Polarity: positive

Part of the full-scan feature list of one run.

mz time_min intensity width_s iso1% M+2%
369.149 9.19 1.9e1 11 - -
171.994 9.19 1.2e1 3 - -
474.217 9.20 5.2e1 7 - -
404.187 9.20 4.2e1 5 - -
281.085 9.20 2.9e1 4 - -
790.304 9.20 2.3e1 4 - -
129.051 9.20 6.1e0 4 - -
154.991 9.21 1.5e1 4 - -
258.234 9.23 1.8e1 5 - -
143.956 9.23 1.4e1 3 - -
100.512 9.23 2.2e1 14 - -
111.521 9.23 1.4e1 9 - -
102.034 9.23 9.2e0 6 - -
187.958 9.23 7.1e0 4 - -
112.519 9.24 1.1e1 6 - -
130.012 9.26 8.1e0 6 - -
258.241 9.27 2.2e1 3 - -
111.989 9.27 1.8e1 5 - -
208.948 9.27 6.1e0 4 - -
100.014 9.27 5.3e0 6 - -
115.970 9.28 1.6e1 8 - -
101.075 9.28 8.2e0 4 - -
141.962 9.28 5.0e1 23 - -
169.976 9.29 1.5e1 4 - -
128.954 9.31 5.2e1 12 - -
113.020 9.31 1.0e1 9 - -
142.995 9.31 8.1e0 5 - -
139.992 9.33 2.4e1 8 - -
110.023 9.35 2.9e1 13 - -
102.034 9.35 6.1e0 5 - -
418.185 9.35 5.1e0 4 - -
154.988 9.36 2.0e1 4 - -
243.876 9.36 6.1e0 5 - -
186.954 9.38 4.0e1 19 - -
128.953 9.39 4.0e1 5 - -
100.514 9.39 2.0e1 7 - -
127.966 9.40 6.1e0 4 - -
241.871 9.41 1.2e1 7 - -
102.017 9.41 6.1e0 8 - -
101.512 9.41 5.1e0 3 - -
